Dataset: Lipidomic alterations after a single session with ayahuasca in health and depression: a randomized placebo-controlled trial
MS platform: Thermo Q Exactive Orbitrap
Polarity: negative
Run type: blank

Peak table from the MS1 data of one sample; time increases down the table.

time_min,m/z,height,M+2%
6.74,145.0870,7.6e4,-
6.74,111.0200,7.2e4,-
6.75,219.9990,1.1e5,-
6.75,187.1339,8.0e4,-
6.75,318.0365,6.9e4,-
6.76,194.9280,9.8e4,-
6.76,127.0764,8.0e4,-
6.77,216.9873,1.2e5,-
6.77,300.2626,9.8e4,-
6.77,372.8652,9.4e4,-
6.78,129.0194,9.6e4,-
6.78,131.0713,8.9e4,-
6.78,117.0558,8.2e4,-
6.78,231.9432,6.7e4,-
6.80,213.0157,7.0e4,-
6.81,216.9944,3.0e5,-
6.81,217.0135,3.0e5,-
6.81,141.0223,2.6e5,-
6.81,146.9720,1.7e5,-
6.81,358.9512,9.7e4,-
6.81,412.9505,8.1e4,-
6.81,424.8563,7.3e4,-
6.81,140.9863,7.0e4,-
6.82,216.9165,1.4e5,-
6.82,492.2465,7.1e4,-
6.83,259.1188,7.0e4,-
6.83,131.0614,6.6e4,-
6.85,242.1762,2.7e5,-
6.85,569.2223,7.6e4,-
6.85,406.9361,7.3e4,-
6.85,336.9520,7.2e4,-
6.86,211.0977,8.5e4,-
6.86,218.9632,8.3e4,-
6.86,215.1652,7.4e4,-
6.86,197.0203,6.9e4,-
6.87,591.2799,1.3e5,-
6.87,149.0607,7.6e4,-
6.88,418.9131,7.8e4,-
6.88,403.1972,7.8e4,-
6.88,257.1759,7.4e4,-
6.88,211.9313,7.2e4,-
6.89,347.8782,9.3e4,-
6.89,817.5788,6.8e4,-
6.91,364.9280,1.0e5,-
6.91,172.1060,8.4e4,-
6.91,149.0094,7.2e4,-
6.91,240.9453,6.6e4,-
6.93,209.0043,9.3e4,-
6.94,230.0280,8.7e4,-
6.94,249.1496,8.4e4,-
6.94,283.1915,7.1e4,-
6.94,193.0869,6.8e4,-
6.95,465.2796,1.3e5,-
6.95,407.2651,8.7e4,-
6.95,229.1079,7.6e4,-
6.95,300.2626,6.8e4,-
6.98,356.9771,9.4e4,-
6.98,451.8754,8.9e4,-
6.98,369.3009,8.9e4,-
6.98,286.9507,8.7e4,-
6.98,367.8858,7.4e4,-
6.98,271.1915,6.5e4,-
6.99,176.9809,8.5e4,-
6.99,543.2289,8.5e4,-
6.99,508.3562,8.5e4,-
6.99,245.1030,7.7e4,-
6.99,203.0927,6.6e4,-
7.00,216.9888,1.3e5,-
7.00,442.8663,1.2e5,-
7.00,175.0975,9.0e4,-
7.00,189.9795,7.4e4,-
7.00,343.1761,7.2e4,-
7.00,311.2957,6.8e4,-
7.01,141.0111,2.4e5,-
7.01,146.9600,1.5e5,-
7.01,474.8536,1.3e5,-
7.01,415.2334,9.3e4,-
7.01,572.8043,8.2e4,-
7.01,280.2363,7.5e4,-
7.01,406.9359,7.4e4,-
7.01,233.9783,7.4e4,-
7.01,415.1974,6.8e4,-
7.03,375.1660,7.3e4,-
7.04,236.9530,1.4e5,-
7.04,213.1135,7.9e4,-
7.04,127.0764,7.2e4,-
7.04,169.1233,6.9e4,-
7.04,290.1692,6.9e4,-
7.05,140.9128,1.5e5,-
7.05,224.0233,8.9e4,-
7.05,178.0954,8.4e4,-
7.05,113.0244,7.2e4,-
7.05,230.9344,6.6e4,-
7.05,122.0247,6.5e4,-
7.06,136.8631,9.7e4,-
7.06,255.1238,7.9e4,-
7.08,149.0606,8.6e4,-
7.08,225.1494,7.7e4,-
7.08,603.2509,7.1e4,-
7.08,332.8837,6.7e4,-
7.08,139.0230,6.6e4,-
7.09,299.1497,9.2e4,-
7.10,141.0115,2.6e5,-
7.10,387.2025,8.6e4,-
7.10,401.2180,7.8e4,-
7.10,539.3455,7.6e4,-
7.10,331.1761,7.5e4,-
7.11,393.2779,2.2e5,47
7.11,403.3064,1.3e5,-
7.11,469.3117,1.0e5,-
7.13,217.0132,2.9e5,-
7.13,255.9605,8.1e4,-
7.13,216.9838,7.1e4,-
7.14,183.0046,1.0e5,-
7.14,147.0133,7.8e4,-
7.14,132.9234,7.7e4,-
7.14,465.3516,6.9e4,-
7.15,122.0328,8.5e4,-
7.15,345.1554,8.1e4,-
7.15,568.2264,7.4e4,-
7.15,428.9147,6.8e4,-
7.15,188.9718,6.7e4,-
7.16,433.9552,1.3e5,-
7.16,216.9199,1.1e5,-
7.16,140.9735,9.9e4,-
7.16,336.9519,8.5e4,-
7.16,223.7980,7.8e4,-
7.16,414.8720,6.9e4,-
7.16,274.9623,6.6e4,-
7.17,141.0221,2.6e5,-
7.17,246.9941,8.7e4,-
7.17,372.8655,8.3e4,-
7.19,136.8631,8.9e4,-
7.19,475.2543,6.7e4,-
7.20,257.1031,1.0e5,-
7.20,145.0869,7.7e4,-
7.21,365.8886,1.1e5,-
7.21,431.2284,9.9e4,-
7.21,333.1553,7.9e4,-
7.21,387.2026,7.3e4,-
7.21,253.1446,6.9e4,-
7.22,315.1809,6.6e4,-
7.23,371.1708,8.6e4,-
7.25,141.0112,2.7e5,-
7.25,146.9598,1.7e5,-
7.25,233.9783,9.3e4,-
7.25,139.0230,8.1e4,-
7.25,146.9739,6.9e4,-
7.26,147.9702,6.9e4,-
7.27,159.1025,1.1e5,-
7.28,465.3350,1.1e5,-
7.28,543.2295,8.0e4,-
7.28,846.6140,7.8e4,-
7.28,182.9886,6.6e4,-
7.30,401.2181,9.1e4,-
7.30,146.9183,8.1e4,-
7.31,369.3009,7.5e4,-
7.31,375.2026,7.0e4,-
7.33,163.0400,1.0e5,-
7.33,251.1482,8.0e4,-
7.33,569.2222,7.2e4,-
7.33,131.0614,6.6e4,-
7.35,280.2364,7.6e4,-
7.35,245.1030,7.5e4,-
7.35,387.2029,6.9e4,-
7.35,490.8723,6.8e4,-
7.36,211.9313,1.0e5,-
7.36,257.2396,9.5e4,-
7.36,217.1081,9.1e4,-
7.37,300.9120,7.7e4,-
7.37,410.1625,7.5e4,-
7.37,169.1233,6.8e4,-
7.38,237.9503,1.0e5,-
7.38,327.2540,8.6e4,-
7.38,290.9058,7.6e4,-
7.39,217.0897,1.2e5,-
7.39,298.2465,7.6e4,-
7.39,194.9281,7.5e4,-
7.39,215.1652,7.4e4,-
7.40,225.1495,7.2e4,-
7.40,255.9605,6.6e4,-
7.42,221.9993,1.0e5,-
7.42,157.9941,8.0e4,-
7.42,406.9360,8.0e4,-
7.42,167.0713,7.3e4,-
7.43,140.9720,1.3e5,-
7.43,275.0262,1.2e5,-
7.43,434.9323,9.6e4,-
7.44,132.8678,2.7e5,-
7.44,132.9234,1.3e5,-
7.44,157.0505,1.2e5,-
7.44,396.9827,1.1e5,-
7.44,318.0367,1.0e5,-
7.44,229.1442,8.9e4,-
7.44,171.0200,7.8e4,-
7.44,412.9501,7.3e4,-
7.46,141.0111,2.6e5,-
7.46,216.9944,2.4e5,-
7.46,510.3285,1.4e5,-
7.46,231.0872,1.2e5,-
